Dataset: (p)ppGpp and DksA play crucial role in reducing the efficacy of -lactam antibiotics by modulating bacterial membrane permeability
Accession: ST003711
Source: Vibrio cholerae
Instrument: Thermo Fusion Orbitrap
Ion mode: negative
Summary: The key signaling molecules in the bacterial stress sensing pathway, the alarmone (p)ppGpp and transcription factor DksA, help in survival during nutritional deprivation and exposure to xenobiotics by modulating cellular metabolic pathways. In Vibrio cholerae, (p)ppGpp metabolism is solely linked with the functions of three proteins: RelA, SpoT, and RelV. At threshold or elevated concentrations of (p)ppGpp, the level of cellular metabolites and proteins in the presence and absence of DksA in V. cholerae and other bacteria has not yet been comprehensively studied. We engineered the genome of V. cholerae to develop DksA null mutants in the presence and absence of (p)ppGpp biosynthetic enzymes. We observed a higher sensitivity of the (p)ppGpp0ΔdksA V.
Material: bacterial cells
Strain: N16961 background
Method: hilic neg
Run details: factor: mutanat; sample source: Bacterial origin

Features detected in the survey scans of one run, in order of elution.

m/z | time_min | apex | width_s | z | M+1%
352.2132 | 9.85 | 5.4e3 | 234 | - | -
158.0902 | 9.85 | 5.2e3 | 32 | - | -
177.0920 | 9.88 | 5.7e3 | 80 | - | -
280.9086 | 9.91 | 4.8e3 | 81 | - | -
270.2158 | 9.91 | 4.7e3 | 97 | - | -
112.0402 | 9.94 | 5.6e3 | 55 | - | -
406.9495 | 9.94 | 4.7e3 | 80 | - | -
540.9130 | 9.94 | 4.7e3 | 16 | - | -
158.9700 | 9.97 | 3.0e4 | 92 | - | -
282.2522 | 9.97 | 6.6e3 | 246 | - | -
428.8569 | 9.97 | 6.0e3 | 174 | - | -
510.7948 | 9.97 | 5.6e3 | 55 | - | -
566.7878 | 9.97 | 5.1e3 | 53 | - | -
336.8936 | 10.00 | 4.7e3 | 177 | - | -
588.8087 | 10.03 | 5.0e3 | 127 | - | -
115.0399 | 10.06 | 3.8e4 | 108 | - | -
130.0872 | 10.06 | 2.0e4 | 704 | - | -
432.8728 | 10.06 | 8.5e3 | 275 | - | -
248.8688 | 10.06 | 5.5e3 | 175 | - | -
428.8490 | 10.06 | 4.8e3 | 87 | - | -
161.9445 | 10.06 | 4.8e3 | 151 | - | -
354.8412 | 10.06 | 4.7e3 | 37 | - | -
143.0712 | 10.09 | 3.3e4 | 96 | - | -
352.8619 | 10.09 | 2.4e4 | 402 | - | -
392.9378 | 10.09 | 1.4e4 | 511 | - | -
408.8284 | 10.09 | 1.2e4 | 318 | - | -
135.9208 | 10.09 | 9.4e3 | 307 | - | -
127.0011 | 10.12 | 5.6e4 | 105 | - | -
89.0242 | 10.15 | 5.6e4 | 30 | - | -
330.8147 | 10.18 | 1.1e4 | 131 | - | -
125.9001 | 10.21 | 5.8e3 | 117 | - | -
336.9712 | 10.21 | 5.4e3 | 163 | - | -
134.8648 | 10.21 | 4.8e3 | 89 | - | -
265.1481 | 10.24 | 6.2e3 | 110 | - | -
157.0517 | 10.24 | 5.1e3 | 37 | - | -
382.8865 | 10.24 | 5.0e3 | 143 | - | -
157.0869 | 10.27 | 3.5e4 | 60 | - | -
311.1689 | 10.27 | 3.2e4 | 364 | - | -
162.9398 | 10.27 | 5.4e3 | 136 | - | -
622.7494 | 10.27 | 5.1e3 | 37 | - | -
508.7975 | 10.27 | 4.7e3 | 21 | - | -
113.0355 | 10.30 | 5.6e3 | 64 | - | -
157.9941 | 10.33 | 5.0e4 | 69 | - | -
228.8481 | 10.33 | 8.9e3 | 42 | - | -
144.0664 | 10.33 | 5.5e3 | 85 | - | -
135.0309 | 10.33 | 5.0e3 | 7 | - | -
155.0713 | 10.36 | 5.3e3 | 133 | - | -
270.9161 | 10.38 | 1.4e4 | 243 | - | -
458.7997 | 10.38 | 4.8e3 | 25 | - | -
612.7957 | 10.38 | 4.8e3 | 87 | - | -
108.9018 | 10.41 | 5.1e4 | 89 | - | -
450.8386 | 10.41 | 1.4e4 | 372 | - | -
143.0712 | 10.44 | 3.4e4 | 11 | - | -
444.8232 | 10.44 | 6.3e3 | 246 | - | -
128.9594 | 10.47 | 5.7e3 | 269 | - | -
392.7971 | 10.47 | 5.2e3 | 202 | - | -
183.1026 | 10.47 | 5.2e3 | 172 | - | -
548.8159 | 10.50 | 1.1e4 | 422 | - | -
180.8400 | 10.50 | 8.9e3 | 114 | - | -
322.8015 | 10.50 | 5.7e3 | 126 | - | -
140.0352 | 10.50 | 5.2e3 | 104 | - | -
388.9129 | 10.50 | 4.9e3 | 62 | - | -
264.9136 | 10.53 | 5.1e3 | 82 | - | -
111.0086 | 10.53 | 4.9e3 | 106 | - | -
346.8460 | 10.56 | 7.6e3 | 223 | - | -
574.8585 | 10.56 | 5.1e3 | 35 | - | -
354.8412 | 10.56 | 4.7e3 | 35 | - | -
89.0242 | 10.59 | 5.9e4 | 28 | - | -
354.8593 | 10.59 | 1.2e4 | 455 | - | -
173.0818 | 10.59 | 5.6e3 | 32 | - | -
310.8513 | 10.62 | 1.3e4 | 184 | - | -
572.8606 | 10.62 | 8.8e3 | 296 | - | -
120.0565 | 10.65 | 5.9e3 | 28 | - | -
98.9667 | 10.68 | 5.5e4 | 55 | - | -
606.7770 | 10.68 | 4.7e3 | 27 | - | -
474.8834 | 10.77 | 1.3e4 | 474 | - | -
378.9044 | 10.77 | 6.4e3 | 255 | - | -
148.0515 | 10.77 | 4.9e3 | 27 | - | -
93.0092 | 10.80 | 7.4e3 | 222 | - | -
200.0632 | 10.80 | 5.4e3 | 11 | - | -
272.8381 | 10.80 | 4.7e3 | 39 | - | -
129.0556 | 10.83 | 3.4e4 | 85 | - | -
132.0565 | 10.83 | 4.9e3 | 34 | - | -
221.0667 | 10.86 | 5.9e3 | 230 | - | -
114.0559 | 10.86 | 5.3e3 | 250 | - | -
234.1582 | 10.89 | 6.6e3 | 122 | - | -
99.0450 | 10.89 | 4.7e3 | 21 | - | -
550.8138 | 10.92 | 8.1e3 | 151 | - | -
530.8500 | 10.95 | 6.3e3 | 69 | - | -
236.9714 | 10.95 | 5.8e3 | 296 | - | -
157.1233 | 10.98 | 2.9e4 | 491 | 1 | 14
143.0712 | 11.00 | 3.2e4 | 34 | - | -
297.1532 | 11.00 | 1.6e4 | 294 | - | -
514.8186 | 11.00 | 6.7e3 | 154 | - | -
151.0511 | 11.00 | 5.6e3 | 110 | - | -
215.0328 | 11.03 | 5.6e3 | 94 | - | -
125.8994 | 11.03 | 5.3e3 | 57 | - | -
132.0202 | 11.03 | 5.3e3 | 241 | - | -
202.9605 | 11.06 | 7.5e3 | 14 | - | -
648.7910 | 11.06 | 5.6e3 | 115 | - | -
